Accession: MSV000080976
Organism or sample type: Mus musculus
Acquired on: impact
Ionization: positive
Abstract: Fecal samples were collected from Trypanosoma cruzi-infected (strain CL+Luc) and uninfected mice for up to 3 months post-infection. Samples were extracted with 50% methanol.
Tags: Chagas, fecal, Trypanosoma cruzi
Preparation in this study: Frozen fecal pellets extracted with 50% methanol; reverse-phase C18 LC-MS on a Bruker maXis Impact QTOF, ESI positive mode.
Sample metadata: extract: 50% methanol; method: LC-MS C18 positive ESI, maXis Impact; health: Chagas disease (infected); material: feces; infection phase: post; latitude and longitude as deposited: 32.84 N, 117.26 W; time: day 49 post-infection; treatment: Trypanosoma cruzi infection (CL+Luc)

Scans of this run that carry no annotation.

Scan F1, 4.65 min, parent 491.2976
strong (>30%): 419.264
medium (5-30%): 420.268 149.101 159.121 189.130 133.104
weak (<5%): 209.135 121.106 111.085 369.199 465.255 95.092 333.172 201.166 107.089 201.129 145.103 199.153

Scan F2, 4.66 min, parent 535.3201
strong (>30%): 410.292 126.026 249.188 411.296
medium (5-30%): 462.270 144.105 409.308 121.106 85.033 337.255 137.100 213.167 351.219 133.106 231.177 250.191 374.203 148.008

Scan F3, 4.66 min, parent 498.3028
strong (>30%): 126.026 464.284 462.267 337.254 208.068 339.270 227.148 319.244 161.137
medium (5-30%): 201.168 463.272 371.126 213.167 185.137 209.136 159.121 135.121 338.257

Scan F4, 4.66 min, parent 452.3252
strong (>30%): 156.081 110.076 406.309 397.313
medium (5-30%): 177.059 253.200 415.324 147.122 145.105 199.151 213.166 379.305 107.089 159.121 173.136 187.149 211.151 407.310

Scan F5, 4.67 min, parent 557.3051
strong (>30%): 554.247 148.008 555.251 432.279
medium (5-30%): 498.216 373.201 192.106 144.106 126.028 536.234 288.196 433.279 396.187 305.191 428.208 333.184 137.063 537.240

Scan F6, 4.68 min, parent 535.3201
strong (>30%): 410.293 126.026 249.188
medium (5-30%): 411.296 85.033 144.106 409.308 121.105 462.268 137.100 231.178 250.191 213.166 147.122 374.204 351.219 133.105 135.121

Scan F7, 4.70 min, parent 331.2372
strong (>30%): 228.051 161.136 151.079 329.064 135.122
medium (5-30%): 159.120 313.221 145.104 133.105 105.075 185.137 109.107 107.090 267.215 149.136 95.090 173.137 93.074

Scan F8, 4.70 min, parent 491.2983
strong (>30%): 372.264 287.166 419.263 371.260 149.101 245.157 354.252 258.185 373.268
medium (5-30%): 367.131 189.133 180.107 109.105 159.121 304.191 412.284 121.106 149.136

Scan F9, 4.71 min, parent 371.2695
strong (>30%): 353.250 159.122 145.104 147.121 355.264 107.091 133.105 135.121 199.151 173.137
medium (5-30%): 121.106 119.089 259.173 161.137 185.136 95.091 253.198 335.239

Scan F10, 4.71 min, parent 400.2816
strong (>30%): 221.157 85.033 228.052 185.136 203.148 175.154 119.090 123.084
medium (5-30%): 331.210 157.107 137.101 107.090 272.130 133.104 144.107 131.054 159.120 145.108

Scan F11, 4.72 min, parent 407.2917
strong (>30%): 353.250 213.167 371.261 325.256 199.152 227.146
medium (5-30%): 231.178 335.239 354.255 245.158 145.106 147.121 159.121 107.091 259.174 307.245 185.136 209.136

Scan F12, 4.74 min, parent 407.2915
strong (>30%): 353.250 213.167 325.256 371.262 199.152 145.106 335.240 227.146 147.121
medium (5-30%): 307.245 107.090 159.122 245.157 354.254 171.121 157.104 259.174 231.177

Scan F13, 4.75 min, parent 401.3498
strong (>30%): 366.303 383.332 384.315 348.292
medium (5-30%): 365.318 367.307 72.086 267.235 228.052 242.177 259.202 109.104 95.091 349.294 173.121 331.213 119.091 121.105

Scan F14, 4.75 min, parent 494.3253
strong (>30%): 312.198 330.208 313.185 287.168 245.156 376.215
medium (5-30%): 258.190 304.194 331.214 149.101 412.288 314.187 394.277 134.065 149.136 395.267 430.298 277.218

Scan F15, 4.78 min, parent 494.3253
strong (>30%): 331.084 312.199 330.209 287.168 313.192 245.158
medium (5-30%): 376.214 304.195 204.069 258.188 288.170 395.264 165.058 159.121 180.106 149.101 161.066 331.209

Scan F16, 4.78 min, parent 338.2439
strong (>30%): 144.085
medium (5-30%): 137.064 145.088 85.033 95.089 149.136
weak (<5%): 161.100 279.162 143.084 119.090 155.064 197.140 131.089 159.121 171.120

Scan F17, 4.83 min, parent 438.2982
strong (>30%): 123.048 277.183 85.034 131.075
medium (5-30%): 249.187 144.107 278.186 379.214 163.078 137.064 124.052 103.081 419.242 381.318 380.215 159.120 145.105 149.066

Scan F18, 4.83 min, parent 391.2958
strong (>30%): 355.266 147.121 159.121 145.106 356.271
medium (5-30%): 133.105 371.262 185.137 213.169 157.104 337.255 353.251 199.152 161.136 107.090 173.136 149.136 95.089

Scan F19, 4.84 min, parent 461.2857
strong (>30%): 389.253
medium (5-30%): 390.257
weak (<5%): 391.261

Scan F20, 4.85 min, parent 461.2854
strong (>30%): 389.254
medium (5-30%): 390.257
weak (<5%): 391.259

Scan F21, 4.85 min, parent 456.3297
strong (>30%): 131.075 389.253
medium (5-30%): 103.080 132.077 454.332 189.118
weak (<5%): 117.095 175.137 110.077 171.105

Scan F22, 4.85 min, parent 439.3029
strong (>30%): 131.075
medium (5-30%): 103.081 382.320 277.183 123.048 137.064 145.105 132.078 400.332 282.230 85.034 231.115 383.328 159.121 107.089 254.203 185.136 157.105

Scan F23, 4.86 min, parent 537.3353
strong (>30%): 412.309 126.025
medium (5-30%): 413.311 287.225 400.335 132.106 358.207 382.322 325.238 411.327 251.180 376.215 535.306 159.122 447.244 109.107 283.169 85.033

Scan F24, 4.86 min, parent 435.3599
strong (>30%): 381.318 253.198 281.230 399.328 131.076
medium (5-30%): 145.105 213.167 255.214 159.121 109.105 161.137 199.152 382.321 271.208 215.183 227.183 135.121 171.122

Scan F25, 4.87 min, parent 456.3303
strong (>30%): 131.074 389.254
medium (5-30%): 103.080 132.079 117.095
weak (<5%): 189.117 175.135 85.070 309.092

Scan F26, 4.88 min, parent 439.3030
strong (>30%): 137.064 131.075 308.072
medium (5-30%): 103.080 351.090 250.148 382.319 151.079 422.161 138.068 123.048 309.073 277.183
weak (<5%): 319.065 400.329 325.109 177.058 117.095

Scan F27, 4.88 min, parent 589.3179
strong (>30%): 466.235 464.221 465.226
medium (5-30%): 467.238 299.142 421.238 348.210 406.215 392.199 346.195 447.218 422.241 405.208 333.188 349.213
weak (<5%): 300.146 407.217 301.158

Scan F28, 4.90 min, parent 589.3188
strong (>30%): 466.235 464.220 465.226
medium (5-30%): 299.142 467.240 348.209 421.238 406.214 392.199 343.169 447.218
weak (<5%): 346.195 300.146 349.212 301.157 405.208 422.242

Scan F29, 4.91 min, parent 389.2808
strong (>30%): 355.266 147.121 161.136 133.105 207.141 261.189 247.173 159.121 373.275 119.090
medium (5-30%): 213.167 107.090 105.075 121.105 145.105 199.152 211.151 193.125

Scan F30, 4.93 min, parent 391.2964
strong (>30%): 355.266 147.121 161.137 133.106 119.090 207.141 145.105 107.090 261.188 247.172 159.121 373.278 213.167
medium (5-30%): 105.074 231.177 211.151 356.271 175.152

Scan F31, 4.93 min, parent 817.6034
strong (>30%): 373.276 355.266
medium (5-30%): 374.279 356.269 371.260
weak (<5%): 247.172 261.188 375.283 353.249

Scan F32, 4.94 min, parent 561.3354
strong (>30%): 436.308 126.027 437.311
medium (5-30%): 275.205 435.324 85.033 413.309 144.106 159.121 257.194 145.105 443.318 162.116 149.137 121.105 377.239 359.229 504.314

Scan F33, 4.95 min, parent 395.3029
strong (>30%): 330.246 377.283 359.273 245.193 147.085 273.188 163.080 360.257 151.079 175.079 175.115 161.099 227.183 255.177
medium (5-30%): 203.110 81.075 189.095 171.121

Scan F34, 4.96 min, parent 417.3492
strong (>30%): 381.318 399.327 145.105 159.121 147.121 213.167 255.214 382.319
medium (5-30%): 107.089 161.137 253.195 171.121 227.184 109.106 187.151 199.153 400.331 173.137

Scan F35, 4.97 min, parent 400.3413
strong (>30%): 381.317 213.167 159.121 145.106 382.323
medium (5-30%): 171.121 107.091 157.106 109.106 119.091 147.122 227.183 255.213 199.151 133.106 185.135 241.200 201.169

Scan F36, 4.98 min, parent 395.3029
strong (>30%): 377.282 330.245 359.272 147.085 163.080 273.189 245.193 360.258 151.079 175.080 227.183 175.114 255.178
medium (5-30%): 161.100 203.111 70.071 135.085 378.284

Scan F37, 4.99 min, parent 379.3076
strong (>30%): 362.273 361.288 344.260 245.195 109.106 95.090 72.086
medium (5-30%): 81.074 147.083 133.105 159.120 263.204 255.180 147.120 121.106 107.090 211.150 203.181

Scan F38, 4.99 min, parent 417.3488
strong (>30%): 230.125 187.083
medium (5-30%): 132.015 107.091 381.315 159.121 133.105 399.327 145.105 213.168 255.215 161.139 119.090 121.105 173.135 187.150 199.154 147.121

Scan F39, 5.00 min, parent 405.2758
strong (>30%): 353.251 369.245 351.236 371.261 159.122 157.105
medium (5-30%): 145.105 323.241 147.121 173.136 368.317 387.255 335.238 185.137 243.140 131.089 171.121 135.121

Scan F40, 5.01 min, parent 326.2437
strong (>30%): 86.102 133.106 132.106 93.075 135.121 107.090 159.121 177.131 149.136
medium (5-30%): 131.090 151.116 83.055 117.074 105.074 81.074 91.060 135.085 225.136

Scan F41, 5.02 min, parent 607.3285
strong (>30%): 166.090 148.080 291.174
medium (5-30%): 293.188 168.105 273.162 180.105 167.094 150.095 275.179 292.176 484.246 482.233
weak (<5%): 359.162 299.142 303.174 343.170 357.144

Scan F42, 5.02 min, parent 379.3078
strong (>30%): 361.288 344.262 245.194
medium (5-30%): 175.079 273.189 163.080 147.085 255.178 345.264 175.115 227.184 290.214 362.284 151.080 109.105 203.110 135.086 185.102

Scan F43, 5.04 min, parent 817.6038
strong (>30%): 355.266 373.277
medium (5-30%): 356.269 374.280 337.256
weak (<5%): 159.121 391.287 357.272

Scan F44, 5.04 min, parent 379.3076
strong (>30%): 361.288 344.261 147.085 273.188 245.194 163.079 175.079
medium (5-30%): 151.079 175.116 203.110 161.100 345.264 255.178 227.183 362.290 290.215 189.095 185.100

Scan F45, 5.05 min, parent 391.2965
strong (>30%): 355.266 159.121 161.136 337.255 147.121
medium (5-30%): 135.121 356.269 133.105 145.106 173.137 213.167 199.152 119.090 121.106 195.142 177.131 185.137 149.136

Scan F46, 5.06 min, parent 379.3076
strong (>30%): 344.261 361.288 147.084 163.080 273.188 245.193 175.079
medium (5-30%): 151.079 175.116 161.100 255.177 227.183 345.265 203.110 185.100 362.290 157.105 135.084

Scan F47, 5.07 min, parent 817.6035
strong (>30%): 355.266 373.276
medium (5-30%): 356.269 374.280 337.256
weak (<5%): 159.121 391.287 357.272 338.259

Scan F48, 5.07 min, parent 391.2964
strong (>30%): 355.266 159.121 161.136 337.255 147.121
medium (5-30%): 173.136 356.269 133.106 135.121 145.105 199.152 213.168 177.131 119.090 195.141 107.090 149.136 185.136

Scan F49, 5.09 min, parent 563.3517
strong (>30%): 438.324 126.026 277.219
medium (5-30%): 439.327 437.340 144.106 85.034 379.250 402.234 121.106 135.120 361.242 278.224 384.221
weak (<5%): 259.208 162.117 440.330 149.136

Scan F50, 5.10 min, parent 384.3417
strong (>30%): 348.293 365.319 349.296
medium (5-30%): 366.322 72.086 95.090 330.281 133.105
weak (<5%): 109.105 147.121 350.298 81.074 93.074 161.136 135.122 107.090 119.091 149.136

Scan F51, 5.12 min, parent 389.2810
strong (>30%): 353.250 335.240 159.121 355.266 147.121 133.105 145.105
medium (5-30%): 371.261 157.105 317.230 161.137 245.158 227.147 199.152 173.136 119.090 135.121 185.136

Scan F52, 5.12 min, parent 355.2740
strong (>30%): 145.105 143.090 183.121 235.152 157.106 185.136 297.189 245.158 209.136 159.121 225.167 227.147 271.172 169.105 199.152 171.121 253.162 197.136

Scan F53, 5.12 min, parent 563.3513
strong (>30%): 438.325 126.025 277.219
medium (5-30%): 439.327 437.340 85.033 144.106 135.120 379.248 121.106 384.223 259.209 402.234 440.326 561.338 361.238
weak (<5%): 278.223 147.122

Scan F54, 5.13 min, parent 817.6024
strong (>30%): 355.266 373.276 353.250 371.261
medium (5-30%): 389.271 356.269 374.280 354.254 335.240 372.264 337.255 271.172 390.275 245.157 407.281 391.285
weak (<5%): 336.241 357.272

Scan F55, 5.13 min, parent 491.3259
strong (>30%): 473.304 255.173 130.090 327.199 183.190 128.075 474.307
medium (5-30%): 149.100 84.087 405.241 404.235 128.111 410.273 465.252 189.131 377.243 455.295 428.287

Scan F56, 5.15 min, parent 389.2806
strong (>30%): 353.251 371.261 159.121 355.266 335.240 147.121 133.105 145.105 199.151 119.090
medium (5-30%): 229.163 157.105 135.121 161.137 354.253 173.136 107.090 211.151

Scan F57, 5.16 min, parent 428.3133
strong (>30%): 249.189 85.034 147.121 121.105 213.167 133.106 137.101 371.260 353.252 159.121
medium (5-30%): 351.221 354.252 145.105 144.106 231.178 135.120 119.090 250.192

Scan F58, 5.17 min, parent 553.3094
strong (>30%): 85.034 331.193 144.106 130.091 274.114 122.031
medium (5-30%): 145.105 187.152 131.090 164.041 183.069 424.253 201.168 376.252 332.197 159.122 392.282 117.074

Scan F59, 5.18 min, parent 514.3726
strong (>30%): 131.074
medium (5-30%): 447.296 103.080 259.184 132.079 189.114 287.178 117.096
weak (<5%): 175.136

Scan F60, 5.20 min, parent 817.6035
strong (>30%): 355.266 373.276
medium (5-30%): 391.287 356.269 374.280 337.255 392.290 159.121
weak (<5%): 338.259 357.272
